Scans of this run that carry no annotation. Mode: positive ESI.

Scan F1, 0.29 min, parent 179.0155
Ion m/z | 159.0058 | 174.9820 | 156.9720 | 157.0147
relative abundance | 1000 | 159 | 117 | 63

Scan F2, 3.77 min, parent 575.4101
Ion m/z | 575.4134
relative abundance | 1000

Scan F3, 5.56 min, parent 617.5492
Ion m/z | 540.0082 | 617.5512 | 558.0154 | 477.9929 | 455.9911 | 476.0002 | 415.9684 | 331.9527 | 413.9781 | 265.2521 | 329.9552 | 351.9572 | 283.2698 | 269.9352
relative abundance | 1000 | 933 | 336 | 320 | 255 | 228 | 227 | 215 | 203 | 171 | 168 | 168 | 156 | 151

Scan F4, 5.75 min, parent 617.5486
Ion m/z | 617.5481 | 540.0043 | 477.9889 | 265.2523 | 558.0214 | 455.9877 | 247.2440 | 149.1307 | 163.1452 | 351.9610 | 475.9911 | 413.9775 | 153.1239 | 615.4611
relative abundance | 1000 | 655 | 210 | 195 | 184 | 146 | 123 | 106 | 100 | 88 | 88 | 87 | 81 | 75

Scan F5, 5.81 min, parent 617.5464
Ion m/z | 617.5503 | 540.0047 | 558.0135 | 265.2522 | 475.9933 | 477.9873 | 331.9525 | 247.2430 | 283.2587 | 393.9720 | 455.9859 | 149.1298 | 197.0790 | 615.4528
relative abundance | 1000 | 633 | 184 | 167 | 159 | 137 | 128 | 122 | 95 | 94 | 89 | 85 | 71 | 71

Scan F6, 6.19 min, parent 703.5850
Ion m/z | 703.5864 | 391.2790 | 643.5646 | 255.1139 | 701.5959 | 701.5385 | 237.1083 | 283.1109 | 339.3344
relative abundance | 1000 | 148 | 71 | 48 | 47 | 42 | 41 | 41 | 38

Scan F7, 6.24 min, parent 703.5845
Ion m/z | 703.5842 | 391.2775 | 339.3233 | 644.5640 | 617.5364 | 643.5650 | 449.3616 | 392.2854
relative abundance | 1000 | 173 | 78 | 64 | 54 | 53 | 47 | 37

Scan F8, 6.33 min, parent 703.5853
Ion m/z | 703.5891 | 391.2833 | 643.5853 | 701.5440 | 209.0728 | 392.2906
relative abundance | 1000 | 203 | 56 | 38 | 34 | 31

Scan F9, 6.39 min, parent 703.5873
Ion m/z | 703.5854 | 391.2781 | 209.0750 | 392.2844 | 701.6034 | 701.5714 | 197.0726 | 701.5197 | 329.1564 | 457.2145 | 617.5503 | 491.4106 | 505.4344 | 643.5366
relative abundance | 1000 | 104 | 42 | 39 | 33 | 33 | 31 | 29 | 25 | 23 | 23 | 22 | 21 | 21

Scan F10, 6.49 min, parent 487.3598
Ion m/z | 487.3604
relative abundance | 1000

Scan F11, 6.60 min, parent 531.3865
Ion m/z | 531.3850 | 529.4595 | 210.0816
relative abundance | 1000 | 139 | 48

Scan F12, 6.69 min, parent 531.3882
Ion m/z | 531.3873 | 529.4555 | 529.3755 | 349.1902
relative abundance | 1000 | 60 | 41 | 36

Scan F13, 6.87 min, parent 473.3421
Ion m/z | 473.3434 | 471.3338
relative abundance | 1000 | 94

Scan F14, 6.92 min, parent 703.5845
Ion m/z | 703.5863 | 391.2816 | 700.4210 | 701.5207 | 701.4136 | 179.1006 | 701.6170 | 491.4089 | 533.4561
relative abundance | 1000 | 154 | 48 | 45 | 35 | 35 | 35 | 33 | 30

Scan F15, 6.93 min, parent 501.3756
Ion m/z | 501.3751 | 209.0780 | 499.3647 | 197.0761
relative abundance | 1000 | 75 | 61 | 50

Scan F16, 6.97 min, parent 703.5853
Ion m/z | 703.5862 | 391.2841 | 533.4406 | 253.1339 | 617.5573 | 672.3835 | 392.2831 | 645.3647 | 671.3711 | 195.1013
relative abundance | 1000 | 113 | 38 | 33 | 30 | 30 | 29 | 29 | 27 | 24

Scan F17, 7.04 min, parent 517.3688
Ion m/z | 517.3693 | 515.3634 | 293.1344
relative abundance | 1000 | 117 | 51

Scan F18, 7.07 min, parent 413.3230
Ion m/z | 413.3253 | 255.1142
relative abundance | 1000 | 48

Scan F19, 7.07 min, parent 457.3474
Ion m/z | 457.3484 | 255.1164 | 347.1735 | 253.1011 | 325.1561
relative abundance | 1000 | 87 | 50 | 49 | 49

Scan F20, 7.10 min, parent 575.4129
Ion m/z | 575.4113 | 573.4120
relative abundance | 1000 | 36

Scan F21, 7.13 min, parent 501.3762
Ion m/z | 501.3755 | 499.3540
relative abundance | 1000 | 53

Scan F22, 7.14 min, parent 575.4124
Ion m/z | 575.4135 | 572.5076 | 573.3024 | 573.4963
relative abundance | 1000 | 153 | 51 | 44

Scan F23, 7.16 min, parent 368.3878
Ion m/z | 368.3891 | 284.2939
relative abundance | 1000 | 59

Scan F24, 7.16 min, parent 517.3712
Ion m/z | 517.3704 | 515.3605
relative abundance | 1000 | 133

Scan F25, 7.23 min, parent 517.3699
Ion m/z | 517.3692 | 515.3469 | 197.0758 | 515.4344
relative abundance | 1000 | 112 | 46 | 37

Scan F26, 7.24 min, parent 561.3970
Ion m/z | 561.3959 | 559.4358 | 559.3865 | 558.4152
relative abundance | 1000 | 70 | 53 | 45

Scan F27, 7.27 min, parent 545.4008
Ion m/z | 545.4022 | 543.3839 | 181.0835
relative abundance | 1000 | 70 | 57

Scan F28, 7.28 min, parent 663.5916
Ion m/z | 663.5881 | 324.3255 | 342.3371 | 366.3745 | 325.3298 | 495.2662 | 245.2259 | 343.3399 | 350.3470
relative abundance | 1000 | 227 | 111 | 84 | 73 | 63 | 59 | 42 | 42

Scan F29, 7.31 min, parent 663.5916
Ion m/z | 663.5879 | 324.3260 | 325.3264 | 350.3405 | 366.3736 | 661.4963 | 245.2196 | 495.2633 | 342.3271
relative abundance | 1000 | 162 | 55 | 54 | 38 | 34 | 32 | 32 | 30

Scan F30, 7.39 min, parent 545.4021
Ion m/z | 545.4016 | 543.3958 | 193.0828
relative abundance | 1000 | 102 | 39

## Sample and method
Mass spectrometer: maXis
Run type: standard
Method: LC-MS/MS, maXis Q-ToF, positive mode
Material: synthetic acyl ester mixture with fatty acid C21:0
Study: Synthetic mixtures of acyl esters
